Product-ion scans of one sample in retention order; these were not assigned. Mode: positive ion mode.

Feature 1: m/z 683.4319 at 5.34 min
(215.1434,2%)
(622.0297,32%)
(623.0344,8%)
(683.4335,100%)

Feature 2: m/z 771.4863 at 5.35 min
(273.9018,5%)
(277.9264,5%)
(683.4269,5%)
(771.4873,100%)

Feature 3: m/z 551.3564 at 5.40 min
(107.9669,5%)
(120.0814,4%)
(176.0654,6%)
(307.1133,8%)
(363.1728,13%)
(364.1746,4%)
(465.2480,4%)
(475.2993,4%)
(551.3572,100%)

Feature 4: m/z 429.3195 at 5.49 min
(324.3269,18%)
(326.3532,2%)
(429.3202,100%)

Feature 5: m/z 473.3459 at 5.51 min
(132.1041,8%)
(147.1184,6%)
(251.0482,48%)
(307.1097,56%)
(308.1123,7%)
(363.1730,29%)
(364.1848,7%)
(473.3437,100%)

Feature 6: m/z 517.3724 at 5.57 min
(107.9658,8%)
(176.0672,5%)
(517.3729,100%)

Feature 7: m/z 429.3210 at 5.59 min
(107.9673,9%)
(217.0815,5%)
(324.3272,40%)
(325.3319,7%)
(429.3181,100%)

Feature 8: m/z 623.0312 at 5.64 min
(289.9429,5%)
(331.9525,9%)
(351.9595,7%)
(353.9562,5%)
(393.9723,19%)
(413.9774,11%)
(415.9727,10%)
(455.9883,20%)
(457.9864,4%)
(475.9934,19%)
(477.9897,35%)
(540.0067,89%)
(541.0052,10%)
(558.0164,32%)
(559.0209,5%)
(619.4379,10%)
(620.4456,12%)
(623.0316,100%)

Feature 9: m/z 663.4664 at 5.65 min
(107.9686,1%)
(192.9417,1%)
(439.2006,1%)
(519.2604,2%)
(622.0179,3%)
(663.4655,100%)

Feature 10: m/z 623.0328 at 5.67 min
(289.9447,5%)
(331.9543,11%)
(351.9583,7%)
(393.9692,19%)
(413.9777,12%)
(415.9730,17%)
(455.9879,21%)
(457.9832,6%)
(475.9925,19%)
(477.9908,39%)
(478.9880,5%)
(540.0056,92%)
(541.0062,11%)
(558.0158,31%)
(619.4394,17%)
(620.4420,23%)
(621.4460,5%)
(623.0314,100%)

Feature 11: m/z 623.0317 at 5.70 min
(289.9437,5%)
(331.9550,9%)
(351.9601,6%)
(393.9717,18%)
(413.9762,14%)
(415.9736,12%)
(455.9870,14%)
(457.9846,6%)
(475.9955,19%)
(477.9887,33%)
(478.9852,4%)
(540.0059,82%)
(541.0102,11%)
(558.0156,35%)
(620.4416,5%)
(623.0317,100%)

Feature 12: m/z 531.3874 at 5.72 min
(107.9675,10%)
(127.0876,2%)
(192.9440,2%)
(229.1560,2%)
(237.1089,2%)
(307.1122,5%)
(363.1751,6%)
(419.2517,2%)
(531.3869,100%)

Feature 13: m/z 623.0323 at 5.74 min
(287.9489,6%)
(289.9435,7%)
(331.9555,12%)
(351.9614,7%)
(393.9710,18%)
(413.9779,16%)
(415.9719,18%)
(455.9888,17%)
(457.9836,7%)
(475.9943,24%)
(477.9890,33%)
(540.0063,100%)
(541.0079,9%)
(558.0167,33%)
(559.0208,4%)
(620.4384,5%)
(623.0316,98%)

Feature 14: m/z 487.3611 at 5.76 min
(485.1166,19%)
(487.3602,100%)

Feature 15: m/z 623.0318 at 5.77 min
(289.9441,5%)
(331.9542,10%)
(351.9574,7%)
(393.9715,19%)
(413.9771,13%)
(415.9726,12%)
(455.9860,18%)
(457.9865,6%)
(475.9921,18%)
(477.9895,32%)
(540.0062,95%)
(541.0076,10%)
(558.0156,29%)
(619.4367,7%)
(620.4425,9%)
(623.0334,100%)

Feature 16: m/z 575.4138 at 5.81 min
(107.9678,6%)
(223.1570,6%)
(224.1634,6%)
(251.1534,5%)
(326.2075,8%)
(519.2551,8%)
(575.4121,100%)

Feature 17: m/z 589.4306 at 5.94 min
(107.9684,14%)
(123.0423,4%)
(162.0503,3%)
(192.9455,4%)
(250.9044,5%)
(304.2650,7%)
(305.2643,6%)
(337.1139,4%)
(501.2919,4%)
(589.4308,100%)

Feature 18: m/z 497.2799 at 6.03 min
(107.9693,8%)
(123.0434,6%)
(164.0836,8%)
(177.1134,7%)
(441.2171,21%)
(497.2795,100%)

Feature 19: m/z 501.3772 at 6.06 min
(107.9654,7%)
(162.0533,4%)
(177.0619,3%)
(183.0633,7%)
(498.2819,14%)
(501.3771,100%)

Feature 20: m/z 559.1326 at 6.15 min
(107.9676,12%)
(224.0589,4%)
(227.0428,4%)
(301.0557,7%)
(301.2104,4%)
(302.0576,4%)
(305.0320,4%)
(347.1545,4%)
(357.0708,10%)
(520.2708,4%)
(559.1333,100%)

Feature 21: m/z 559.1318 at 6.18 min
(73.0480,5%)
(107.9663,7%)
(192.9427,4%)
(223.0628,7%)
(225.0611,4%)
(283.2613,5%)
(287.0056,6%)
(299.0576,5%)
(301.0708,4%)
(301.2132,9%)
(355.0678,4%)
(356.0735,4%)
(357.0665,8%)
(358.0635,4%)
(519.2566,9%)
(557.3782,5%)
(559.1317,100%)

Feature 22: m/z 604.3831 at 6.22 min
(107.9668,1%)
(132.1039,1%)
(176.0668,2%)
(186.9995,1%)
(250.1824,2%)
(295.1393,1%)
(519.2664,4%)
(520.2632,2%)
(521.2698,1%)
(546.2952,2%)
(548.3207,8%)
(602.3680,15%)
(604.3834,100%)

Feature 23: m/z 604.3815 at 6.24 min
(164.0806,2%)
(176.0637,2%)
(192.9466,2%)
(197.0771,2%)
(227.1027,2%)
(519.2595,7%)
(520.2567,2%)
(521.2696,2%)
(546.3046,4%)
(547.3041,2%)
(548.3215,10%)
(549.3185,2%)
(601.4342,2%)
(602.3669,48%)
(604.3802,100%)

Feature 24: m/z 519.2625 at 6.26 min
(107.9678,11%)
(299.0627,5%)
(447.9111,5%)
(517.3756,10%)
(519.2612,100%)

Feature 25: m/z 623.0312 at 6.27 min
(269.9362,4%)
(289.9431,5%)
(291.9388,4%)
(331.9539,11%)
(351.9616,9%)
(353.9549,6%)
(393.9706,19%)
(395.9715,4%)
(413.9786,9%)
(415.9734,11%)
(455.9895,15%)
(457.9848,7%)
(475.9962,23%)
(477.9908,36%)
(540.0059,100%)
(541.0068,11%)
(558.0176,35%)
(623.0328,97%)

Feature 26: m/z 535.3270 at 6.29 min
(107.9676,11%)
(165.9286,3%)
(184.8922,5%)
(223.0636,4%)
(251.0471,5%)
(282.2799,9%)
(283.2905,3%)
(307.1098,12%)
(355.0699,7%)
(363.1703,21%)
(364.1791,3%)
(419.2392,5%)
(441.2285,3%)
(479.2648,7%)
(497.2816,14%)
(498.2870,7%)
(535.3255,100%)

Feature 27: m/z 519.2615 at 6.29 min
(307.1063,3%)
(481.2459,3%)
(517.3597,3%)
(519.2604,100%)

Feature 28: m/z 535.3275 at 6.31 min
(107.9702,5%)
(141.0310,2%)
(184.8940,2%)
(282.2792,5%)
(307.1096,5%)
(308.1136,2%)
(355.0687,2%)
(363.1760,11%)
(364.1756,3%)
(419.2284,3%)
(441.2168,2%)
(479.2575,5%)
(480.2617,3%)
(481.2813,2%)
(497.2844,5%)
(535.3248,100%)

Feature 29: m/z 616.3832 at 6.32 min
(247.9339,3%)
(333.9480,3%)
(351.9610,4%)
(353.9538,3%)
(393.9673,10%)
(413.9758,7%)
(415.9653,4%)
(455.9901,9%)
(457.9820,3%)
(475.9958,9%)
(477.9891,15%)
(535.3295,6%)
(540.0064,29%)
(558.0196,14%)
(560.3252,7%)
(561.3340,3%)
(562.3314,4%)
(616.3825,100%)

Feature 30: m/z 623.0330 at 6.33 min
(269.9376,4%)
(289.9432,5%)
(291.9388,4%)
(331.9540,10%)
(351.9615,7%)
(393.9713,17%)
(413.9788,17%)
(415.9747,12%)
(455.9879,12%)
(457.9797,5%)
(475.9934,19%)
(477.9900,30%)
(478.9818,6%)
(540.0059,100%)
(541.0115,9%)
(558.0164,35%)
(623.0324,90%)

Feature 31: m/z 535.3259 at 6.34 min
(107.9668,10%)
(184.8905,4%)
(192.9470,3%)
(251.0486,5%)
(282.2776,4%)
(307.1102,7%)
(363.1725,16%)
(419.2371,4%)
(423.3250,3%)
(441.2173,6%)
(479.2609,6%)
(480.2635,3%)
(497.2870,10%)
(532.4067,3%)
(535.3253,100%)

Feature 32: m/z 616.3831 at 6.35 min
(107.9677,18%)
(176.0655,13%)
(251.1229,8%)
(269.8730,10%)
(289.9489,10%)
(351.9714,13%)
(354.9470,11%)
(393.9695,26%)
(413.9821,12%)
(415.9688,30%)
(416.9515,12%)
(455.9891,28%)
(475.9950,33%)
(477.9893,66%)
(540.0060,100%)
(558.0143,67%)
(613.3395,11%)
(616.3839,93%)

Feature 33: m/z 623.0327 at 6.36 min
(269.9372,4%)
(289.9421,6%)
(331.9555,8%)
(351.9611,8%)
(353.9552,4%)
(373.9657,4%)
(393.9727,20%)
(413.9764,10%)
(415.9719,15%)
(455.9869,19%)
(457.9831,5%)
(475.9928,23%)
(477.9902,37%)
(478.9908,4%)
(540.0059,97%)
(541.0092,12%)
(558.0178,35%)
(623.0321,100%)

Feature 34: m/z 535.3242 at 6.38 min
(104.9934,5%)
(107.9658,10%)
(176.0695,4%)
(192.9451,5%)
(282.2846,13%)
(283.2896,4%)
(307.1087,9%)
(308.1112,6%)
(329.0938,5%)
(363.1755,22%)
(364.1792,10%)
(419.2365,4%)
(479.2628,4%)
(497.2798,28%)
(533.3164,5%)
(535.3243,100%)

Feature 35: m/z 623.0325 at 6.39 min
(269.9383,4%)
(289.9444,7%)
(329.9584,4%)
(331.9533,8%)
(333.9503,5%)
(351.9612,8%)
(373.9644,5%)
(393.9701,18%)
(413.9781,12%)
(415.9725,15%)
(455.9880,21%)
(457.9842,6%)
(475.9932,22%)
(477.9886,39%)
(540.0068,93%)
(541.0075,11%)
(558.0166,37%)
(623.0319,100%)

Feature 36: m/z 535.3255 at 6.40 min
(107.9666,8%)
(184.8900,6%)
(196.9927,6%)
(223.0632,5%)
(225.0453,4%)
(242.8496,6%)
(251.0426,4%)
(277.9312,5%)
(282.2817,28%)
(300.3080,5%)
(307.1202,12%)
(363.1727,17%)
(364.1729,7%)
(419.2334,10%)
(479.2607,8%)
(497.2739,26%)
(498.2860,4%)
(535.3251,100%)

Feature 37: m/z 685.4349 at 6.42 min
(107.9658,11%)
(135.0029,4%)
(139.0758,4%)
(269.8652,5%)
(357.1480,4%)
(519.2635,9%)
(622.0296,10%)
(685.4364,100%)

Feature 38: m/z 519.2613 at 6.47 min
(176.0610,4%)
(184.8921,7%)
(264.0986,4%)
(299.1401,4%)
(517.3716,4%)
(519.2637,100%)

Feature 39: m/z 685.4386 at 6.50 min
(123.0411,4%)
(132.1006,3%)
(497.2802,3%)
(519.2579,4%)
(622.0383,4%)
(683.4331,7%)
(685.4339,100%)

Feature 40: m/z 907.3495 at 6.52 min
(354.8433,1%)
(886.3760,1%)
(887.3666,1%)
(907.3491,100%)

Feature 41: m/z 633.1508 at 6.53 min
(107.9692,4%)
(184.8854,3%)
(223.0672,7%)
(224.0669,5%)
(225.0551,6%)
(285.0168,5%)
(286.0105,3%)
(287.0046,8%)
(299.0649,4%)
(301.0623,7%)
(330.1414,3%)
(355.0713,5%)
(356.0740,5%)
(357.0689,17%)
(358.0635,3%)
(361.0294,5%)
(373.1001,4%)
(633.1514,100%)

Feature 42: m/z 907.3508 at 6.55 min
(124.0885,1%)
(247.1670,1%)
(886.3664,1%)
(887.3654,1%)
(907.3501,100%)

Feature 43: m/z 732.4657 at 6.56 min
(602.3370,1%)
(674.3867,2%)
(676.4037,4%)
(677.4066,2%)
(730.4523,22%)
(732.4658,100%)

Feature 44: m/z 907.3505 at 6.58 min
(247.1689,1%)
(515.1906,1%)
(768.2996,1%)
(887.3759,1%)
(907.3495,100%)

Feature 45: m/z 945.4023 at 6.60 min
(119.0871,11%)
(132.9954,3%)
(179.8320,2%)
(377.0605,4%)
(455.1157,3%)
(649.2125,9%)
(650.2101,5%)
(689.2459,8%)
(767.2946,22%)
(768.2882,7%)
(807.3194,15%)
(808.3237,10%)
(885.3685,100%)
(886.3699,47%)
(887.3710,18%)
(907.3467,14%)
(908.3355,5%)

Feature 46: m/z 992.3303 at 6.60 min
(885.3759,2%)
(886.3763,5%)
(907.3527,100%)
(908.3546,61%)
(909.3657,18%)
(990.6060,3%)
(992.3273,10%)

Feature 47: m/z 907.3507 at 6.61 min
(119.0859,1%)
(124.0877,1%)
(239.0900,1%)
(247.1678,2%)
(768.2899,1%)
(808.3250,1%)
(886.3946,1%)
(887.3896,1%)
(888.3841,1%)
(907.3499,100%)

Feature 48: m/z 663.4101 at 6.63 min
(184.8856,1%)
(279.1583,3%)
(439.2066,3%)
(495.2693,11%)
(496.2704,2%)
(519.2669,2%)
(551.3241,6%)
(552.3221,1%)
(607.3446,4%)
(607.3926,5%)
(608.3516,3%)
(608.3925,2%)
(661.3494,2%)
(661.4514,1%)
(663.4082,100%)

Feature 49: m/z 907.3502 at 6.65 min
(124.0901,1%)
(247.1672,1%)
(515.1931,1%)
(886.3745,1%)
(887.3718,1%)
(907.3499,100%)

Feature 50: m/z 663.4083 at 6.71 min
(107.9673,2%)
(132.1023,2%)
(198.0842,1%)
(267.1221,1%)
(279.1577,4%)
(337.1064,1%)
(439.2009,1%)
(495.2695,6%)
(496.2671,2%)
(497.2878,1%)
(533.2737,1%)
(551.3301,4%)
(552.3252,2%)
(607.3464,9%)
(608.3532,3%)
(609.3503,1%)
(660.3098,1%)
(663.4085,100%)

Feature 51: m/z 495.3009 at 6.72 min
(307.1175,4%)
(415.2818,4%)
(441.2150,10%)
(495.3012,100%)

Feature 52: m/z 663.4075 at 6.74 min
(107.9668,2%)
(123.0448,1%)
(184.8859,1%)
(279.1596,1%)
(297.1770,2%)
(302.8323,1%)
(439.2009,2%)
(440.2200,1%)
(445.2112,1%)
(495.2686,7%)
(496.2619,3%)
(551.3344,4%)
(552.3353,2%)
(607.3428,7%)
(608.3661,4%)
(661.3508,1%)
(663.4094,100%)

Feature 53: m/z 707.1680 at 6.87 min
(107.9663,3%)
(167.0549,3%)
(168.0590,3%)
(223.0644,6%)
(284.8106,5%)
(285.0072,5%)
(299.0592,9%)
(300.0580,4%)
(356.0685,10%)
(357.0670,12%)
(359.0343,8%)
(360.0282,5%)
(361.0249,7%)
(369.7933,4%)
(373.0976,3%)
(431.0894,3%)
(607.3981,5%)
(707.1711,100%)

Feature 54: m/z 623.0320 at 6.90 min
(289.9443,5%)
(291.9405,4%)
(331.9549,8%)
(351.9590,8%)
(353.9559,4%)
(373.9677,5%)
(393.9698,15%)
(413.9801,12%)
(415.9730,9%)
(455.9862,11%)
(457.9822,5%)
(475.9951,18%)
(477.9895,41%)
(478.9838,4%)
(540.0066,82%)
(541.0094,9%)
(558.0163,29%)
(623.0312,100%)

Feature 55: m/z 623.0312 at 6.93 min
(125.9916,4%)
(267.9406,4%)
(289.9441,5%)
(291.9423,4%)
(331.9532,8%)
(353.9585,4%)
(393.9702,19%)
(413.9765,12%)
(415.9717,12%)
(455.9857,16%)
(457.9841,6%)
(475.9929,20%)
(477.9883,34%)
(478.9786,4%)
(540.0059,81%)
(541.0071,12%)
(558.0159,39%)
(623.0326,100%)

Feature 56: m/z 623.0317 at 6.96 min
(289.9458,7%)
(331.9534,11%)
(333.9498,5%)
(351.9612,7%)
(353.9547,6%)
(373.9639,5%)
(393.9704,15%)
(395.9644,6%)
(413.9747,12%)
(415.9693,14%)
(455.9854,19%)
(457.9840,4%)
(475.9933,23%)
(477.9883,36%)
(540.0064,93%)
(541.0051,12%)
(558.0150,33%)
(623.0315,100%)

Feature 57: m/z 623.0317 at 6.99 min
(289.9433,6%)
(291.9413,4%)
(331.9538,7%)
(351.9619,7%)
(353.9579,5%)
(393.9717,21%)
(413.9773,16%)
(415.9713,14%)
(455.9863,13%)
(475.9956,19%)
(477.9902,33%)
(540.0060,90%)
(541.0073,10%)
(558.0176,37%)
(623.0310,100%)

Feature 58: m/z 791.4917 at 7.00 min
(184.8934,1%)
(284.8148,1%)
(479.2625,1%)
(495.2551,1%)
(551.3284,1%)
(552.3469,1%)
(607.3880,2%)
(663.4506,3%)
(664.4551,1%)
(735.4334,5%)
(736.4419,2%)
(737.4343,1%)
(791.4912,100%)

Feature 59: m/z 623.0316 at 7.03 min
(289.9457,4%)
(331.9537,9%)
(351.9603,8%)
(373.9639,5%)
(393.9712,14%)
(413.9777,15%)
(415.9731,10%)
(455.9875,15%)
(457.9833,7%)
(475.9933,13%)
(477.9890,35%)
(540.0048,93%)
(541.0045,7%)
(558.0161,34%)
(559.0202,6%)
(623.0311,100%)

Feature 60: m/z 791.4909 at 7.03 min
(107.9639,2%)
(132.0989,1%)
(184.8855,2%)
(284.8145,2%)
(307.1486,1%)
(369.7884,1%)
(551.3214,2%)
(552.3351,1%)
(607.3902,4%)
(663.4614,2%)
(664.4592,1%)
(735.4327,4%)
(736.4247,3%)
(791.4929,100%)

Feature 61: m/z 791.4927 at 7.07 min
(196.9937,1%)
(369.7976,2%)
(399.2176,2%)
(495.2650,2%)
(496.2736,2%)
(551.3282,3%)
(567.2765,2%)
(607.3967,4%)
(608.4017,2%)
(663.4572,4%)
(664.4634,2%)
(735.4328,4%)
(736.4316,4%)
(791.4917,100%)

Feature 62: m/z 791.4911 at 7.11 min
(107.9657,4%)
(132.1011,4%)
(184.8863,5%)
(369.7984,3%)
(473.4306,3%)
(495.2697,6%)
(551.3310,6%)
(607.3904,10%)
(608.3996,3%)
(609.4010,3%)
(663.4530,9%)
(664.4590,9%)
(735.4308,4%)
(789.6093,4%)
(791.4928,100%)

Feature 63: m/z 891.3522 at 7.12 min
(86.1000,1%)
(176.0691,2%)
(230.1399,3%)
(284.8116,2%)
(415.1469,5%)
(416.1439,2%)
(891.3536,100%)

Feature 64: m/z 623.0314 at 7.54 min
(196.9899,7%)
(270.9896,4%)
(284.8071,4%)
(289.9455,6%)
(351.9583,9%)
(373.9671,5%)
(393.9674,12%)
(395.9635,5%)
(413.9755,9%)
(415.9735,16%)
(455.9889,13%)
(457.9839,9%)
(475.9958,21%)
(477.9889,32%)
(540.0053,75%)
(541.0032,7%)
(558.0162,30%)
(623.0325,100%)

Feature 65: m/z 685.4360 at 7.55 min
(685.4354,100%)

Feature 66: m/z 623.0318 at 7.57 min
(289.9398,7%)
(329.9594,6%)
(331.9547,8%)
(351.9635,7%)
(352.9548,6%)
(393.9727,16%)
(413.9759,14%)
(415.9776,8%)
(455.9867,16%)
(457.9876,7%)
(475.9941,15%)
(477.9888,28%)
(540.0060,87%)
(541.0095,8%)
(558.0168,30%)
(559.0266,6%)
(621.4137,6%)
(623.0309,100%)

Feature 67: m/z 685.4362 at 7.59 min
(685.4357,100%)

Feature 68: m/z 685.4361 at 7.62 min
(647.3680,1%)
(685.4363,100%)

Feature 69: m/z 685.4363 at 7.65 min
(647.3610,1%)
(685.4353,100%)

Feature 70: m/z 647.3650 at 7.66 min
(107.9674,2%)
(176.0692,3%)
(184.8901,5%)
(186.9981,2%)
(196.9935,2%)
(251.1225,2%)
(255.1212,2%)
(329.1468,3%)
(559.5272,4%)
(587.5473,3%)
(608.4227,5%)
(645.4326,2%)
(645.4812,2%)
(647.3644,100%)

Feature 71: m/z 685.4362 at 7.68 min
(519.2570,1%)
(647.3639,2%)
(648.3644,1%)
(685.4356,100%)

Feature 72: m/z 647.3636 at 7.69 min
(107.9651,2%)
(123.0433,2%)
(137.0586,1%)
(176.0680,2%)
(184.8918,2%)
(197.0782,2%)
(222.9305,1%)
(281.9709,1%)
(309.1672,1%)
(608.4212,2%)
(610.4234,1%)
(645.4929,1%)
(647.3625,100%)

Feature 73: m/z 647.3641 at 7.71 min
(107.9669,3%)
(184.8874,2%)
(196.9924,2%)
(269.8654,2%)
(337.1080,1%)
(385.1866,1%)
(587.5477,2%)
(608.4188,6%)
(609.4155,2%)
(645.5308,1%)
(647.3637,100%)

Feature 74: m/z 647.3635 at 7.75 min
(104.9920,6%)
(107.9667,10%)
(134.0181,4%)
(137.0543,5%)
(176.0632,5%)
(195.1001,5%)
(196.9943,5%)
(197.0779,5%)
(309.1634,7%)
(353.1542,4%)
(520.2683,4%)
(608.4232,22%)
(609.4230,13%)
(645.5002,5%)
(647.3626,100%)

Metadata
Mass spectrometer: impact HD
Treatment: reference chemical compound mix
Run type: medium control
Extract: methanol-water (4:1)
Material: culture medium
Time: 48 h
Setting: anaerobic
Medium: diluted BHI
Study: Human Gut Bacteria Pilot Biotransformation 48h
